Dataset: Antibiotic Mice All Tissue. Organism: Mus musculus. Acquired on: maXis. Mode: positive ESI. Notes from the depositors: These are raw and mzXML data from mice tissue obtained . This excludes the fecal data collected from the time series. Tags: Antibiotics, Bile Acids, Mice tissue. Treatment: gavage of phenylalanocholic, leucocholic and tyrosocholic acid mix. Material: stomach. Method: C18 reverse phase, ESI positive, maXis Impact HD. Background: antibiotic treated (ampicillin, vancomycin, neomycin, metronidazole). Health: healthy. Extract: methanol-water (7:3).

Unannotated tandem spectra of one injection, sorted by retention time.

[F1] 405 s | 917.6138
    482.3252 : 47
    481.3200 : 238
    480.3163 : 1000
    463.3094 : 51
    462.3054 : 195
    439.3089 : 110
    438.3048 : 461
    420.2941 : 37
    419.2640 : 44
    340.2984 : 91
    339.2949 : 376

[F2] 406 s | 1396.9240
    1036.5854 : 36
    961.6116 : 106
    960.6437 : 178
    959.6338 : 328
    959.4732 : 40
    919.5984 : 40
    918.6192 : 234
    917.6204 : 256
    876.6130 : 82
    875.6166 : 113
    524.3723 : 38
    523.3642 : 219
    522.3625 : 1000
    520.3599 : 39
    520.3205 : 46
    496.3432 : 53
    482.3295 : 47
    481.3203 : 152
    480.3172 : 725
    480.2314 : 51
    439.3001 : 140
    439.2604 : 39
    438.3039 : 561

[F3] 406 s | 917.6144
    482.3226 : 58
    481.3204 : 220
    480.3163 : 1000
    463.3076 : 49
    462.3069 : 209
    440.3141 : 30
    439.3084 : 132
    438.3055 : 572
    420.2943 : 53
    419.2655 : 73
    340.2977 : 139
    339.2942 : 583
    308.2995 : 32
    284.2975 : 54
    266.2911 : 51
    216.0675 : 37

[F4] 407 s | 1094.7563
    877.6111 : 32
    876.6082 : 112
    875.6044 : 220
    440.3110 : 40
    439.3080 : 237
    438.3053 : 1000

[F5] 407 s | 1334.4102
    918.6205 : 49
    917.6235 : 77
    877.6035 : 37
    876.6062 : 116
    875.6072 : 329
    481.3208 : 49
    480.3136 : 164
    440.3116 : 69
    439.3075 : 283
    438.3056 : 1000

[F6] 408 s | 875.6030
    440.3118 : 39
    439.3087 : 258
    438.3055 : 1000
    420.2946 : 110
    284.2989 : 93
    266.2886 : 96

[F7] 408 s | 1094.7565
    876.6078 : 91
    875.6038 : 175
    440.3097 : 33
    439.3075 : 254
    438.3047 : 1000

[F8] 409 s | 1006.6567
    1004.7324 : 91
    1003.7269 : 132
    524.3727 : 70
    523.3696 : 347
    522.3649 : 1000
    483.3721 : 179
    482.3696 : 555
    184.0765 : 69
    104.1091 : 93

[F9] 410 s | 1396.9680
    1067.7029 : 44
    524.3748 : 151
    523.3724 : 239
    522.3632 : 1000
    522.2888 : 80
    522.2127 : 55

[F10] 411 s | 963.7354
    963.7372 : 216
    523.3714 : 81
    522.3680 : 152
    484.3790 : 41
    483.3749 : 268
    482.3712 : 1000
    480.3545 : 47
    104.1089 : 78

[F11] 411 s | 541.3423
    505.3509 : 49
    504.3505 : 86
    486.2812 : 78
    485.2728 : 1000
    475.2175 : 44
    339.2954 : 93
    146.9851 : 61
    105.1136 : 78
    104.1091 : 768

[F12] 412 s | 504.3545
    502.3371 : 121
    447.2882 : 35
    446.2818 : 78
    445.2809 : 541
    444.2619 : 286
    443.2633 : 1000
    443.1984 : 53
    146.9872 : 166
    105.1124 : 51
    104.1095 : 765
    86.0990 : 102

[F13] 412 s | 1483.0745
    1483.0756 : 374
    1481.0603 : 371
    1043.7175 : 74
    1005.7427 : 47
    1004.7434 : 81
    1003.7158 : 303
    1002.7178 : 468
    1001.7172 : 1000
    963.7377 : 70
    962.7866 : 48
    962.7177 : 146
    961.7169 : 159
    960.7016 : 329
    959.6981 : 558
    522.3613 : 60
    481.3599 : 55
    480.3560 : 193

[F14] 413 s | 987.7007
    523.3700 : 100
    522.3667 : 305
    511.3701 : 83
    510.3706 : 269
    504.3526 : 89
    503.3433 : 43
    502.3349 : 60
    482.3664 : 94
    481.3641 : 162
    480.3556 : 1000
    240.1057 : 33
    184.0781 : 157
    104.1088 : 209

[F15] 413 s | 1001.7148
    1001.7179 : 383
    524.3718 : 47
    523.3708 : 255
    522.3671 : 927
    482.3659 : 72
    481.3591 : 254
    480.3563 : 1000
    184.0765 : 57
    104.1094 : 99

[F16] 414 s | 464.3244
    390.2815 : 33
    311.3246 : 49
    310.3154 : 261
    293.3100 : 230
    292.3062 : 1000
    155.0137 : 60
    98.9858 : 71
    95.0848 : 32

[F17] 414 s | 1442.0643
    1440.0667 : 45
    1439.0641 : 33
    962.7161 : 83
    961.7194 : 246
    960.7127 : 529
    959.7081 : 1000
    482.3692 : 41
    481.3640 : 75
    480.3583 : 313

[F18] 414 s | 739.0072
    739.0057 : 73
    629.2136 : 38
    502.3388 : 133
    496.3380 : 32
    482.3705 : 36
    481.3567 : 68
    480.3544 : 519
    462.3412 : 83
    443.2563 : 36
    105.1124 : 107
    104.1087 : 1000

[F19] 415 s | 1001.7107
    1001.7168 : 195
    524.3729 : 41
    523.3697 : 224
    522.3662 : 898
    482.3677 : 120
    481.3581 : 242
    480.3542 : 1000
    184.0764 : 61
    104.1081 : 117

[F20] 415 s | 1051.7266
    1051.7249 : 396
    583.4617 : 60
    574.3827 : 50
    573.3836 : 349
    572.3832 : 844
    482.3694 : 130
    481.3593 : 261
    480.3544 : 1000
    464.3210 : 31
    184.0795 : 87
    104.1088 : 180

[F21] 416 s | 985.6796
    524.3702 : 69
    523.3675 : 297
    522.3641 : 1000
    510.3687 : 96
    504.3528 : 60
    503.3403 : 39
    502.3338 : 62
    481.3605 : 76
    480.3515 : 297
    184.0761 : 137
    104.1084 : 132

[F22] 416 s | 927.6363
    496.3493 : 43
    480.3582 : 155
    466.3307 : 119
    465.3315 : 281
    464.3237 : 1000
    447.3067 : 77
    446.3110 : 137
    443.3768 : 33
    310.3155 : 130
    292.3049 : 70
    198.0550 : 67
    184.0767 : 51
    173.0228 : 40
    105.1127 : 33
    104.1096 : 49

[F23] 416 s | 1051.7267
    1051.7124 : 185
    574.3799 : 65
    573.3929 : 255
    572.3809 : 656
    570.3758 : 65
    522.3921 : 49
    522.3623 : 53
    496.3363 : 68
    483.3853 : 86
    482.3787 : 142
    482.3521 : 104
    481.3549 : 355
    480.3547 : 1000
    480.2128 : 46
    464.3212 : 45
    327.3069 : 38
    184.0768 : 42
    104.1094 : 148

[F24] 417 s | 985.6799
    524.3726 : 39
    523.3696 : 308
    522.3647 : 1000
    520.3542 : 51
    510.3633 : 171
    504.3542 : 53
    503.3434 : 85
    502.3357 : 183
    497.3570 : 47
    496.3517 : 32
    481.3570 : 81
    480.3542 : 334
    184.0754 : 136
    104.1098 : 120

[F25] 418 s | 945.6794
    482.3675 : 193
    481.3561 : 272
    480.3518 : 1000
    464.3198 : 121
    104.1083 : 82

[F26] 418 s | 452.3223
    435.3151 : 35
    434.2930 : 48
    378.2838 : 41
    313.2851 : 48
    299.3241 : 71
    298.3108 : 273
    281.3078 : 292
    280.3046 : 1000
    208.2130 : 36
    186.0868 : 37
    180.9996 : 38
    159.1198 : 37
    155.0111 : 32
    140.9944 : 37
    125.0064 : 41
    98.9885 : 47

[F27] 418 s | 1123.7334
    644.3928 : 176
    626.3807 : 47
    560.3605 : 38
    523.3670 : 35
    522.3686 : 66
    482.3640 : 125
    482.3250 : 37
    481.3584 : 238
    480.3532 : 1000
    480.2920 : 41
    104.1081 : 46

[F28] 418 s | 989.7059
    581.4767 : 67
    523.3660 : 403
    522.3629 : 1000
    510.3661 : 221
    509.3934 : 69
    508.3766 : 99
    508.2795 : 74
    507.3349 : 99
    507.2747 : 391
    506.3337 : 145
    505.3512 : 78
    504.3510 : 232
    504.2719 : 61
    503.3393 : 109
    502.3405 : 397
    502.2965 : 93
    497.3571 : 143
    496.3493 : 660
    496.2973 : 85
    483.3831 : 67
    482.3749 : 145
    481.3644 : 263
    480.3552 : 942
    443.2693 : 190
    313.2761 : 248
    184.0766 : 188
    104.1091 : 625
    102.0514 : 60

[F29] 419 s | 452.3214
    379.2831 : 32
    313.2756 : 79
    299.3191 : 63
    298.3182 : 213
    281.3094 : 271
    280.3052 : 1000
    184.0790 : 45
    155.0134 : 78
    142.0294 : 43
    113.0000 : 38
    109.1030 : 40
    98.9801 : 30
    84.0823 : 36

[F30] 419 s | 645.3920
    561.3561 : 68
    560.3414 : 149
    543.3319 : 39
    542.3342 : 90
    343.3163 : 40
    342.3154 : 188
    341.3108 : 1000
    294.0744 : 106
    220.0430 : 91
    206.1043 : 132
    189.1010 : 36
    188.0946 : 441
    170.0862 : 66
    152.0723 : 91
    140.0717 : 128
    134.0632 : 32
    122.0623 : 117
    106.0682 : 50

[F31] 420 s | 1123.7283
    1051.8967 : 55
    644.3775 : 82
    626.3611 : 45
    548.3896 : 69
    533.3359 : 60
    532.3406 : 55
    530.3629 : 54
    522.3718 : 48
    510.3669 : 76
    508.3898 : 69
    482.3655 : 198
    481.3623 : 198
    480.3519 : 1000
    480.3061 : 87
    184.0723 : 48
    104.1077 : 70

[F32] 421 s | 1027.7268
    1027.7308 : 318
    583.4645 : 31
    550.3893 : 36
    549.3857 : 240
    548.3826 : 810
    532.3503 : 32
    530.3658 : 41
    522.3663 : 108
    510.3622 : 139
    508.3840 : 110
    483.3670 : 32
    482.3677 : 108
    481.3611 : 283
    480.3549 : 1000
    184.0773 : 106
    104.1096 : 98

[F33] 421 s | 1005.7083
    1005.7106 : 213
    1003.7148 : 122
    1002.7015 : 77
    613.4628 : 42
    611.4877 : 38
    570.3831 : 37
    550.3813 : 81
    549.3943 : 100
    548.3796 : 122
    524.3750 : 46
    523.3674 : 105
    522.3627 : 153
    512.3691 : 72
    511.3695 : 199
    511.2881 : 36
    510.3658 : 1000
    509.3808 : 125
    508.3920 : 460
    504.3649 : 41
    498.3577 : 85
    497.3489 : 321
    496.3497 : 991
    482.3640 : 93
    481.3585 : 211
    480.3538 : 428
    478.3399 : 42
    184.0767 : 212
    104.1079 : 278

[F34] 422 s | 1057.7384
    1057.7424 : 247
    1055.7584 : 107
    1054.7472 : 34
    570.3651 : 40
    550.3917 : 63
    549.3851 : 315
    548.3813 : 1000
    530.3711 : 30
    511.3695 : 182
    510.3649 : 640
    509.3890 : 101
    508.3854 : 354
    507.3654 : 44
    506.3680 : 94
    184.0783 : 117
    104.1088 : 156

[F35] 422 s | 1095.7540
    1095.7579 : 229
    651.4814 : 33
    570.3687 : 56
    550.3900 : 71
    549.3885 : 281
    548.3806 : 1000
    184.0766 : 57
    104.1101 : 97

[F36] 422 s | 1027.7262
    1027.7313 : 335
    583.4609 : 32
    550.3848 : 83
    549.3859 : 291
    549.3256 : 31
    548.3812 : 868
    532.3482 : 37
    523.3662 : 47
    522.3634 : 125
    520.3475 : 37
    511.3774 : 30
    510.3625 : 81
    508.3780 : 59
    507.3810 : 34
    506.3693 : 125
    496.3544 : 45
    483.3872 : 47
    482.3688 : 120
    481.3561 : 296
    480.3529 : 1000
    184.0776 : 170
    104.1087 : 140

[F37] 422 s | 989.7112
    989.7185 : 158
    987.7276 : 55
    550.3792 : 43
    549.3770 : 54
    548.3785 : 146
    511.3639 : 139
    510.3613 : 502
    509.3907 : 95
    508.3844 : 313
    507.3831 : 58
    506.3672 : 158
    496.3504 : 155
    492.3596 : 33
    483.3661 : 37
    482.3632 : 230
    481.3560 : 271
    480.3532 : 1000
    464.3266 : 30
    184.0787 : 89
    104.1099 : 290

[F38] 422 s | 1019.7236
    1019.7209 : 110
    1017.7452 : 80
    548.3721 : 43
    532.3532 : 45
    524.3785 : 38
    522.3739 : 77
    512.3826 : 52
    511.3650 : 267
    510.3654 : 1000
    509.3940 : 86
    508.3839 : 467
    507.3793 : 85
    506.3732 : 199
    497.3557 : 75
    496.3499 : 207
    480.3576 : 35
    184.0763 : 174
    105.1120 : 56
    104.1084 : 235

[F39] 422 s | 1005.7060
    1005.6953 : 110
    1003.7352 : 68
    613.4688 : 107
    570.3636 : 98
    548.3819 : 81
    532.3539 : 67
    523.3638 : 90
    522.3645 : 131
    511.3709 : 160
    510.3626 : 525
    510.3164 : 64
    509.3819 : 180
    508.3965 : 318
    508.3399 : 93
    506.3660 : 220
    498.3619 : 69
    497.3545 : 335
    496.3497 : 1000
    496.2839 : 93
    482.3688 : 197
    481.3590 : 166
    480.3539 : 582
    478.3356 : 78
    341.3061 : 148
    185.0823 : 64
    184.0765 : 347
    105.1101 : 95
    104.1073 : 428

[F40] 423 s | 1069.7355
    1069.7344 : 180
    1067.7303 : 50
    1015.6329 : 48
    570.3533 : 136
    562.4033 : 47
    549.3932 : 290
    548.3851 : 1000
    548.3041 : 69
    544.3451 : 94
    532.3468 : 61
    523.3683 : 112
    522.3643 : 443
    521.3497 : 64
    520.3560 : 46
    518.3245 : 44
    510.3599 : 65
    508.3710 : 63
    482.3395 : 46
    480.3514 : 175
    480.3116 : 57
    207.9964 : 45
    184.0788 : 102
    120.0839 : 47
    105.1063 : 49
    104.1101 : 247

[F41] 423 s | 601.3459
    343.3141 : 43
    342.3136 : 240
    341.3102 : 1000
    261.0394 : 45
    173.0224 : 48
    155.0130 : 219
    98.9852 : 48

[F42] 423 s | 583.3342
    581.4434 : 69
    580.4576 : 57
    398.3770 : 38
    397.3713 : 172
    388.9955 : 36
    342.3116 : 61
    341.3162 : 106
    287.9600 : 37
    185.0800 : 70
    184.0765 : 1000
    156.0137 : 34
    155.0132 : 505
    151.1476 : 33
    127.0400 : 52
    125.0013 : 58
    109.0290 : 46
    104.1071 : 90
    98.9842 : 73
    86.0988 : 31

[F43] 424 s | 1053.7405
    1053.7462 : 104
    570.3721 : 74
    564.2818 : 58
    562.2634 : 60
    549.3885 : 87
    549.3591 : 68
    548.3770 : 276
    544.3551 : 60
    528.3323 : 66
    510.3253 : 58
    508.3685 : 102
    507.3744 : 87
    506.3986 : 136
    506.3606 : 183
    502.3477 : 72
    497.3562 : 67
    480.3424 : 64
    455.3031 : 63
    454.3120 : 84
    453.3296 : 353
    452.3242 : 1000
    434.3049 : 66
    342.3073 : 156
    341.3139 : 210
    341.2785 : 100
    298.3292 : 75
    104.1068 : 132
    95.0890 : 61

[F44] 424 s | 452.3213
    378.2840 : 37
    299.3185 : 41
    298.3152 : 176
    281.3107 : 205
    280.3047 : 1000
    155.0117 : 46
    98.9864 : 39
    84.0813 : 36

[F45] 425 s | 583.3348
    564.4373 : 47
    558.0266 : 100
    490.2707 : 43
    410.3703 : 52
    398.3718 : 65
    397.3789 : 123
    342.3130 : 89
    341.3091 : 327
    333.2762 : 52
    317.0673 : 173
    313.2809 : 69
    280.3043 : 48
    267.2720 : 75
    258.1158 : 46
    256.9438 : 40
    213.9422 : 42
    185.0786 : 105
    184.0769 : 867
    184.0492 : 55
    156.0180 : 68
    155.0135 : 1000
    151.1499 : 47
    137.1326 : 61
    124.9989 : 60
    123.1133 : 83
    109.0974 : 47
    104.1086 : 246
    98.9858 : 232

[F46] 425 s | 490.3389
    472.3181 : 38
    416.3129 : 55
    416.2851 : 69
    337.3322 : 79
    336.3336 : 293
    320.3470 : 35
    319.3264 : 143
    318.3208 : 1000
    246.9871 : 35
    217.1896 : 36
    192.1835 : 33
    184.0740 : 124
    180.1625 : 34
    155.0142 : 72
    147.1202 : 39
    135.1199 : 33
    124.9992 : 41
    121.1009 : 49
    109.1037 : 34
    104.1084 : 85
    98.9868 : 197
    96.0878 : 32
    95.0882 : 93
    81.0685 : 56

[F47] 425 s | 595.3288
    581.3812 : 52
    580.4069 : 59
    509.1906 : 47
    466.2925 : 45
    465.3286 : 44
    464.3101 : 143
    411.3866 : 51
    280.3045 : 44
    268.2835 : 70
    239.1870 : 48
    225.0729 : 71
    224.0732 : 214
    202.0756 : 135
    201.0731 : 751
    184.0761 : 1000
    181.0359 : 65
    174.0761 : 43
    168.0438 : 263
    166.0670 : 51
    157.0704 : 44
    150.0312 : 45
    104.1046 : 120
    93.0622 : 49
    86.0959 : 99
    86.0060 : 53

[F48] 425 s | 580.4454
    580.4506 : 54
    421.2937 : 32
    421.2040 : 36
    410.3773 : 40
    397.3735 : 184
    341.3148 : 157
    341.2790 : 42
    267.2767 : 68
    258.1183 : 33
    225.0161 : 59
    199.0480 : 31
    186.0763 : 34
    185.0812 : 90
    184.0755 : 1000
    155.0127 : 412
    137.1019 : 43
    113.0043 : 39
    109.1005 : 72
    104.1083 : 110
    98.9882 : 53
    95.0881 : 81
    86.0979 : 45
    85.0124 : 36

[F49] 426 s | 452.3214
    378.2851 : 33
    299.3180 : 46
    298.3162 : 186
    281.3085 : 172
    280.3041 : 1000
    155.0107 : 86
    113.0018 : 31
    98.9845 : 76
    84.0828 : 34

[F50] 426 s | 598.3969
    598.3972 : 54
    342.3116 : 92
    341.3109 : 1000
    335.0771 : 37
    317.0679 : 31
    261.0423 : 48
    185.0774 : 56
    184.0757 : 705
    173.0234 : 77
    155.0150 : 203
    124.9985 : 34
    104.1088 : 151
    98.9858 : 101

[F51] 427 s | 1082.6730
    483.3286 : 98
    482.3324 : 446
    481.3568 : 104
    480.3494 : 174
    342.3152 : 162
    341.3105 : 1000
    104.1089 : 55
